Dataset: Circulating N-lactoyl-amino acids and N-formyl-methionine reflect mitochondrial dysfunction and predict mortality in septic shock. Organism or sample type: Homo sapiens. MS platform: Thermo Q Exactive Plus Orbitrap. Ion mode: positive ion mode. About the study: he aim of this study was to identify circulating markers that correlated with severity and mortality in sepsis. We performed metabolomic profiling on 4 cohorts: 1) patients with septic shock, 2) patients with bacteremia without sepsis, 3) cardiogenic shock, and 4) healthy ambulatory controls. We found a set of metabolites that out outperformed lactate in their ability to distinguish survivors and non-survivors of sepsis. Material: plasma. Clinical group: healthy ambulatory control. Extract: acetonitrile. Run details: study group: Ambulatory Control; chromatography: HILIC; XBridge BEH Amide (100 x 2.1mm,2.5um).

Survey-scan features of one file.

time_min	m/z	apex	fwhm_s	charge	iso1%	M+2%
10.27	132.077	4.2e4	20	-	-	-
10.29	147.113	6.4e5	11	-	-	-
10.29	142.948	6.0e5	11	-	-	-
10.29	220.925	2.4e5	252	-	-	-
10.29	242.907	6.9e4	215	-	-	-
10.34	107.967	5.1e4	248	-	-	-
10.42	116.071	8.7e5	38	-	-	-
10.42	147.113	6.1e5	21	-	-	-
10.42	284.889	3.0e4	238	-	-	-
10.51	226.988	3.1e4	244	-	-	-
10.71	114.066	1.5e5	36	-	-	-
10.71	158.922	7.0e4	304	-	-	-
10.71	236.899	4.6e4	207	-	-	-
10.73	99.067	6.6e4	374	-	-	-
10.73	142.939	3.6e4	211	-	-	-
10.75	261.088	3.2e4	59	-	-	-
10.84	147.113	6.0e5	9	-	-	-
10.93	147.113	5.0e5	8	-	-	-
11.00	175.119	9.2e5	9	-	-	-
11.02	114.066	1.4e5	21	-	-	-
11.08	175.119	9.1e5	49	-	-	-
11.08	116.071	7.2e5	29	-	-	-
11.08	128.954	6.7e5	20	-	-	-
11.08	147.113	4.4e5	155	-	-	-
11.08	262.907	1.0e5	256	-	-	-
11.19	89.035	8.5e4	413	-	-	-
11.46	128.954	5.8e5	17	-	-	-
11.48	88.076	6.3e5	172	-	-	-
11.48	142.948	6.0e5	95	-	-	-
11.48	114.066	1.4e5	12	-	-	-
11.48	300.892	6.5e4	203	-	-	-
11.61	116.071	6.1e5	30	-	-	-
11.61	340.884	4.2e4	195	-	-	-
11.79	114.066	1.3e5	7	1	7	-
11.79	139.050	3.6e4	33	-	-	-
11.81	128.954	5.2e5	12	-	-	-
11.90	175.119	5.8e5	67	-	-	-
11.90	114.066	1.4e5	8	-	-	-
12.08	122.081	7.5e5	69	-	-	-
12.08	128.953	4.8e5	86	-	-	-
12.08	114.066	1.4e5	30	-	-	-
12.10	142.948	5.2e5	70	-	-	-
12.10	116.071	5.0e5	11	-	-	-
12.10	188.176	3.6e4	52	-	-	-
12.25	116.071	4.8e5	29	-	-	-
12.41	298.903	4.0e4	269	-	-	-
12.43	214.032	9.2e4	180	-	-	-
12.43	276.921	4.3e4	198	-	-	-
12.49	114.066	1.2e5	9	-	-	-
12.74	192.050	3.5e4	344	-	-	-
12.89	116.071	4.1e5	99	-	-	-
13.22	209.073	3.7e4	98	-	-	-
13.35	114.066	1.3e5	46	-	-	-
13.38	198.943	1.5e5	118	-	-	-
13.38	108.044	6.9e4	158	-	-	-
13.38	210.061	5.2e4	82	-	-	-
13.38	133.061	3.0e4	83	-	-	-
13.42	203.053	6.6e4	112	-	-	-
13.44	215.016	3.0e5	156	-	-	-
13.44	119.086	1.8e5	139	-	-	-
13.44	159.113	8.1e4	272	-	-	-
13.44	368.999	7.5e4	140	-	-	-
13.44	144.066	6.4e4	231	-	-	-
13.44	154.061	4.1e4	317	-	-	-
13.44	127.075	3.7e4	73	-	-	-
13.44	239.106	3.2e4	143	-	-	-
13.46	138.055	3.2e4	354	-	-	-
13.55	77.070	4.0e4	457	-	-	-
13.55	132.075	3.7e4	144	-	-	-
13.57	176.961	1.6e5	120	-	-	-
13.57	131.118	7.6e4	224	-	-	-
13.57	180.087	6.4e4	127	-	-	-
13.57	230.990	3.9e4	45	-	-	-
13.57	112.039	3.6e4	110	-	-	-
13.60	347.017	1.7e5	124	-	-	-
13.68	128.045	3.2e4	172	-	-	-
13.81	130.059	3.0e4	158	-	-	-
13.84	100.039	9.7e4	240	-	-	-
13.84	197.001	5.4e4	21	-	-	-
13.84	113.060	4.7e4	88	-	-	-
13.86	84.044	5.5e5	149	-	-	-
13.86	104.071	2.7e5	503	-	-	-
13.86	214.090	2.5e5	96	-	-	-
13.86	155.974	2.2e5	40	-	-	-
13.86	114.066	1.3e5	30	-	-	-
13.86	224.965	7.6e4	63	-	-	-
13.86	88.039	5.7e4	99	-	-	-
13.86	103.050	5.0e4	148	-	-	-
13.86	137.133	4.3e4	99	-	-	-
13.86	288.196	3.3e4	125	-	-	-
13.88	135.080	1.9e5	137	-	-	-
13.88	88.058	1.8e5	123	-	-	-
13.88	274.932	1.0e5	75	-	-	-
13.88	126.055	9.9e4	162	-	-	-
13.88	290.906	6.9e4	65	-	-	-
13.88	501.199	4.4e4	103	-	-	-
13.88	188.092	3.7e4	276	-	-	-
13.90	173.985	6.7e4	20	-	-	-
13.90	79.021	4.0e4	104	-	-	-
13.95	254.975	2.2e5	69	-	-	-
